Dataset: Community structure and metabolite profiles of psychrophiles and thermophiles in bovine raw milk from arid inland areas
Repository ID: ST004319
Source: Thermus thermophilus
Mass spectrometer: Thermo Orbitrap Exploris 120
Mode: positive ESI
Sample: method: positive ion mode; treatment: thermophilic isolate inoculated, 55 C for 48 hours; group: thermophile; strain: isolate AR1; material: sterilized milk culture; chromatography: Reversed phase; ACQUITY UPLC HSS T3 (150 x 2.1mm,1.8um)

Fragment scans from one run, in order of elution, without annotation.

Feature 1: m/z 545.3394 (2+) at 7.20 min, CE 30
strong (>30%): 333.152
medium (5-30%): 121.102 135.117 331.134 332.157 334.156
weak (<5%): 119.086 133.102 335.258 375.165

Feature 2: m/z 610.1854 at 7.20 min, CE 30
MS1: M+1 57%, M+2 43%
strong (>30%): 73.047 239.095 285.010 299.063 355.071
medium (5-30%): 91.058 114.074 149.045 167.056 221.085 281.052 344.976 356.071 400.985 418.996 497.274 531.241 591.262

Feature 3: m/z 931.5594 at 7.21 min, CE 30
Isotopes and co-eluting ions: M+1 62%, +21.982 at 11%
strong (>30%): 565.245 566.252 593.240
medium (5-30%): 517.224 535.235 561.215 567.256 579.225 594.245 620.228 621.235 622.240 625.267 635.251 653.262 654.265
weak (<5%): 575.230 844.552

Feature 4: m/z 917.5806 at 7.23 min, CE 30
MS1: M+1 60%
strong (>30%): 503.245 551.266 552.273 565.246 579.261 580.266 607.256 639.282
medium (5-30%): 317.209 521.255 547.235 566.249 606.249 608.259 636.470 637.473 640.287 885.555

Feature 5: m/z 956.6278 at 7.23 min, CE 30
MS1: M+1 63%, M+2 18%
strong (>30%): 618.309 619.316 897.614
medium (5-30%): 620.319 678.330 679.333 898.617

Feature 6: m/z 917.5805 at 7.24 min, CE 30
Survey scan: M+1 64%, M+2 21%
strong (>30%): 503.245 551.266 552.273 565.246 579.261 580.266 607.256 636.469 639.282
medium (5-30%): 317.210 318.213 521.256 547.234 566.248 606.249 635.466 637.473 640.286

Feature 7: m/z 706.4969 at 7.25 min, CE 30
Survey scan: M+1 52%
strong (>30%): 495.267 551.329
medium (5-30%): 439.204 496.270 552.333 607.392
weak (<5%): 608.397

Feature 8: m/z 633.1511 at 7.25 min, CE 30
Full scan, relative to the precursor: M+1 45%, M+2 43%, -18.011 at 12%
strong (>30%): 633.152
medium (5-30%): 575.325
weak (<5%): 123.117 144.121 264.269 287.011 321.982 345.273 513.420 519.548

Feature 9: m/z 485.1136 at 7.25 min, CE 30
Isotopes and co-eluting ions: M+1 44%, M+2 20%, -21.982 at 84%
strong (>30%): 485.113
medium (5-30%): 133.102
weak (<5%): 53.903 68.068 69.070

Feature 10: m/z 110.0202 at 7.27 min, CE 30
strong (>30%): 77.999 87.004 110.020
medium (5-30%): 42.034 88.004
weak (<5%): 68.993 86.006 90.008 99.014

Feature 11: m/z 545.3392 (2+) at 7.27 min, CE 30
strong (>30%): 333.152
medium (5-30%): 121.102 331.133 332.158 334.155 375.164
weak (<5%): 119.086 133.102 135.117 147.117 149.133 335.260

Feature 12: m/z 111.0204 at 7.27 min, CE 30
strong (>30%): 77.999 87.004
medium (5-30%): 42.034 88.004 90.008 99.014 111.020
weak (<5%): 68.993 89.002 96.010

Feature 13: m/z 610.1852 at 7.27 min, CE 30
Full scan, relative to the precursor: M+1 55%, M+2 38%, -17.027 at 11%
strong (>30%): 73.047 91.057 239.095 285.010 299.062 355.071
medium (5-30%): 114.074 149.045 167.056 221.085 281.051 356.071 400.986 418.996 497.273 531.240 559.235 591.260

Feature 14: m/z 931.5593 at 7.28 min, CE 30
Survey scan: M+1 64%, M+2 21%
strong (>30%): 565.246 566.252 593.240 621.235
medium (5-30%): 517.224 535.235 561.214 567.256 575.229 579.225 594.245 620.227 622.241 625.267 635.250 653.261 654.265
weak (<5%): 844.553

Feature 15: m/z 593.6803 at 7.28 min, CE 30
strong (>30%): 593.680
weak (<5%): 65.966 66.077 73.047 91.057 114.074 221.085 239.095 285.011 286.012 299.063 310.311 355.070 487.239 517.244 533.251 534.254 561.239

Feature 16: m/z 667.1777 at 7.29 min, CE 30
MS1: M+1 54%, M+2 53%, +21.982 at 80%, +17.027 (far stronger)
strong (>30%): 441.210 496.269 497.273 498.277
medium (5-30%): 73.047 91.058 225.043 359.029 385.148 440.207 442.214 499.279 551.505 553.336 554.339
weak (<5%): 115.087 239.096 285.012

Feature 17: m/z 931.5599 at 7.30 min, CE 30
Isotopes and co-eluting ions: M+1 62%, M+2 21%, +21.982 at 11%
strong (>30%): 565.246 566.250 567.254
medium (5-30%): 517.223 518.228 562.218 563.222 568.259 580.228 593.240 594.244 595.248 621.234 622.238 623.242 653.261 654.265 655.269

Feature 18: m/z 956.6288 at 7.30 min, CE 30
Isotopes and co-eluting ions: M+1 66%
strong (>30%): 618.309 619.316 897.615
medium (5-30%): 620.320 678.331 679.332 898.618

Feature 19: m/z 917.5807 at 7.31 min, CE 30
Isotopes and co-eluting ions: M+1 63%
strong (>30%): 503.245 551.267 552.274 565.246 579.262 580.267 607.256 636.469 639.283
medium (5-30%): 317.210 318.213 521.255 547.236 566.249 606.249 635.466 637.472 640.286

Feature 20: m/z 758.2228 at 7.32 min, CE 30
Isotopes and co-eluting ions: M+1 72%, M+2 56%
strong (>30%): 149.045 184.074 281.052 299.063 359.029
medium (5-30%): 91.058 114.073 167.056 221.085 225.043 239.096 285.011 300.064 341.019 344.977 355.071 360.030 415.038

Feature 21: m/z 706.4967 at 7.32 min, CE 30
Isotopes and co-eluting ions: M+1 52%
strong (>30%): 495.267 551.330
medium (5-30%): 439.204 496.270 552.334 607.392
weak (<5%): 608.396

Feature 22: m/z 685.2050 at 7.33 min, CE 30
strong (>30%): 73.047 149.045 221.085 225.043 285.010 341.019 359.030 360.030
medium (5-30%): 91.058 167.056 239.095 281.053 299.062 342.020 355.071 356.071 361.027 400.986

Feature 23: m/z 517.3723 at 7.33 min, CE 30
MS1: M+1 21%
strong (>30%): 517.372
weak (<5%): 89.060

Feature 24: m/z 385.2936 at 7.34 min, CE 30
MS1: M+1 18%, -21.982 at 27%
strong (>30%): 385.294
weak (<5%): 57.070 105.070 184.074 264.269

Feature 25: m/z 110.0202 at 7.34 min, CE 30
strong (>30%): 77.999 87.004 110.020
medium (5-30%): 42.034 88.004 99.014
weak (<5%): 68.993 86.007 90.008

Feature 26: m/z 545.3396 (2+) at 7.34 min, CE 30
strong (>30%): 333.152
medium (5-30%): 121.101 135.116 331.136 332.155 334.155 363.165
weak (<5%): 119.085 133.101 149.132 261.220 335.255 375.160

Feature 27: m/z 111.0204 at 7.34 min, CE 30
strong (>30%): 77.999 87.004
medium (5-30%): 42.034 88.004 90.008 99.014 111.020
weak (<5%): 68.993 89.002 97.010

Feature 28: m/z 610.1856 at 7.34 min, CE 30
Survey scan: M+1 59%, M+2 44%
strong (>30%): 73.047 91.058 221.085 239.096 285.010 299.062 355.071
medium (5-30%): 114.074 149.045 167.056 344.978 356.072 400.985 418.996 497.273 531.240 559.236 591.261

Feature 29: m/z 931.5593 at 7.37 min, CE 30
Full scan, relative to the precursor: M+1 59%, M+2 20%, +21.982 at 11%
strong (>30%): 565.245 566.252 593.240 621.235 653.261
medium (5-30%): 517.224 535.235 561.215 567.256 575.230 579.225 594.245 620.228 622.240 625.266 635.251 654.265
weak (<5%): 562.219

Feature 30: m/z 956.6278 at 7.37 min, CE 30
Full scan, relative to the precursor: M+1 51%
strong (>30%): 618.309 619.316 897.614
medium (5-30%): 620.319 678.330 679.332 898.618

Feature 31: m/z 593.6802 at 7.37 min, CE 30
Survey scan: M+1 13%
strong (>30%): 593.680
weak (<5%): 65.966 73.047 91.057 285.010 310.312 487.239 517.246 533.246 561.239

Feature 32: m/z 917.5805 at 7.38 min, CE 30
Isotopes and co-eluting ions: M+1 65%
strong (>30%): 504.249 552.272 553.276 565.245 566.249 579.262 580.265 581.268 607.254 608.259 640.286
medium (5-30%): 503.244 522.258 551.266 567.251 609.260 637.478 641.287

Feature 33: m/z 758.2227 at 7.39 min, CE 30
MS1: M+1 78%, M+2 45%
strong (>30%): 149.045 167.056 184.074 225.044 239.096 281.052 299.062 359.030
medium (5-30%): 91.058 114.073 221.085 285.011 300.064 341.018 344.977 355.071 360.030 415.038

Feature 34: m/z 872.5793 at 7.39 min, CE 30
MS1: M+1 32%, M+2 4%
strong (>30%): 533.255 534.259 592.269 593.275 594.279
medium (5-30%): 535.251 595.275 872.572

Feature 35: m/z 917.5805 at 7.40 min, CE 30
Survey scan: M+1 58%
strong (>30%): 504.248 552.271 553.276 565.246 566.248 579.261 580.265 581.269 607.254 608.258 640.286
medium (5-30%): 503.245 522.258 551.265 567.252 609.262 637.477 641.287

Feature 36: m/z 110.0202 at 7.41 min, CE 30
strong (>30%): 77.999 87.004 110.020
medium (5-30%): 42.034 88.004
weak (<5%): 68.993 86.007 90.008 96.009 99.014

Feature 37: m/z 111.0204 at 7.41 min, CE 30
strong (>30%): 77.999 87.004
medium (5-30%): 42.034 88.004 90.008 99.013 111.020
weak (<5%): 89.002 96.010 97.010

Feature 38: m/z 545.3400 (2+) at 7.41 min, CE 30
strong (>30%): 333.152
medium (5-30%): 121.102 331.134 332.157 334.156 363.164 487.358
weak (<5%): 119.085 121.065 123.116 131.085 135.117 329.121 335.256 375.162 407.183

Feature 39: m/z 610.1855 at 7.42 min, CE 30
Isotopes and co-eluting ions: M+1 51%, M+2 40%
strong (>30%): 73.047 91.058 239.095 285.010 299.062 355.071
medium (5-30%): 114.074 149.045 167.056 221.085 281.052 356.071 400.985 418.996 497.273 531.240 559.235 591.262

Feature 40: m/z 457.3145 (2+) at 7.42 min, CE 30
strong (>30%): 457.311
medium (5-30%): 275.111 575.325
weak (<5%): 97.101 98.878 109.072 111.117 169.790 191.886 269.633 275.074 276.112 382.264 399.305 402.237 576.328 634.331 635.336

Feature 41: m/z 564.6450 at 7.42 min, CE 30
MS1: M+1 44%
strong (>30%): 564.645
weak (<5%): 281.296 282.281 310.312 527.228

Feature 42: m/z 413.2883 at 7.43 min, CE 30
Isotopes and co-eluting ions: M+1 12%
strong (>30%): 413.285
weak (<5%): 69.070 81.070 83.086 95.085 97.065 149.840 231.083 300.327 355.283 356.387

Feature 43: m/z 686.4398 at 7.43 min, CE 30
strong (>30%): 686.440
medium (5-30%): 73.047 149.045 359.029 360.030 361.027
weak (<5%): 91.058 221.085 225.043 239.095 285.010 287.008 299.062 341.019 342.021 343.017 355.070 357.069

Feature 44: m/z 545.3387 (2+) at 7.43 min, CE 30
strong (>30%): 333.152
medium (5-30%): 121.101 331.140 332.154 334.156 363.164 487.362
weak (<5%): 131.086 133.101 135.117 145.101 149.133 161.133 261.221 329.120 335.258 374.178 375.159

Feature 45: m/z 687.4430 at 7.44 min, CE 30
strong (>30%): 687.442
medium (5-30%): 73.047 91.058 359.028 360.030 361.027 362.027
weak (<5%): 114.074 149.045 167.056 221.085 225.042 239.095 285.010 287.008 343.017 356.072 357.069

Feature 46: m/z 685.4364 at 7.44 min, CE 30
strong (>30%): 685.437
medium (5-30%): 73.047 359.029 360.030
weak (<5%): 91.058 149.045 221.085 222.086 225.043 239.095 285.011 286.012 299.062 341.018 342.018 355.070 356.071 361.028

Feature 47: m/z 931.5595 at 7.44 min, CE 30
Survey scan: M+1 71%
strong (>30%): 565.246 566.252 593.241 621.235 653.262
medium (5-30%): 517.225 535.235 561.215 567.256 575.230 579.225 594.245 620.228 622.240 625.267 635.251 654.266
weak (<5%): 562.220

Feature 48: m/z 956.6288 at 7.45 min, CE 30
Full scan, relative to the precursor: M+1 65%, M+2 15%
strong (>30%): 618.309 619.316 897.615
medium (5-30%): 620.320 678.330 679.333 898.618

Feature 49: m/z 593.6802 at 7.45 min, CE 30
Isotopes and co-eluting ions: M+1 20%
strong (>30%): 593.680
weak (<5%): 65.966 66.077 73.047 285.010 310.311 487.241 517.247 533.248 534.253 561.238

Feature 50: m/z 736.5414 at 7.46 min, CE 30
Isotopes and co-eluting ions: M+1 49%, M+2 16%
strong (>30%): 736.535
weak (<5%): 81.951 380.316 482.309 495.265 500.394 551.332 552.336 556.472 574.482

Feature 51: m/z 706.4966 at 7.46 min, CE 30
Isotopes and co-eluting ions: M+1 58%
strong (>30%): 495.267 551.329
medium (5-30%): 439.204 496.270 552.333 607.392
weak (<5%): 608.395

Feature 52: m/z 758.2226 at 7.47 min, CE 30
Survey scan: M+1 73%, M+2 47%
strong (>30%): 149.045 167.056 184.074 225.044 239.096 299.063 359.029
medium (5-30%): 91.058 114.074 221.085 281.052 285.010 300.063 341.019 344.977 355.071 360.029 415.037

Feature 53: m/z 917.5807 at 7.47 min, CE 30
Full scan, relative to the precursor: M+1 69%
strong (>30%): 503.245 551.266 552.274 565.246 579.261 580.266 607.256 636.469 639.282
medium (5-30%): 317.210 318.213 521.255 547.235 566.249 606.249 635.466 637.473 640.286

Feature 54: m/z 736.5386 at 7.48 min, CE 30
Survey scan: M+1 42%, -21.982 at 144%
strong (>30%): 736.534
weak (<5%): 81.951 380.315 482.307 495.267 551.329 574.486

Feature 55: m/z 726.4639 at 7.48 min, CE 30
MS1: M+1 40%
strong (>30%): 81.070 95.086 276.269 294.344 333.149 335.169 373.082 488.390 510.467 685.440

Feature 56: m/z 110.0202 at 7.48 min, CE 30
strong (>30%): 77.999 87.004 110.020
medium (5-30%): 42.034 88.004
weak (<5%): 68.993 86.007 90.008 96.010 99.013

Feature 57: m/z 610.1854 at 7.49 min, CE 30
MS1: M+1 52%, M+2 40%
strong (>30%): 73.047 221.085 239.095 285.010 299.062 355.071
medium (5-30%): 91.057 114.074 149.045 167.056 281.052 356.071 400.985 418.997 531.240 532.243 559.236 591.262

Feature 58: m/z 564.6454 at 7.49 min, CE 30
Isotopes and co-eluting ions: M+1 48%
strong (>30%): 564.645
weak (<5%): 109.101 281.297 282.280 299.308 310.312

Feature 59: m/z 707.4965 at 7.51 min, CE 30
strong (>30%): 82.927 132.929 240.962 426.864
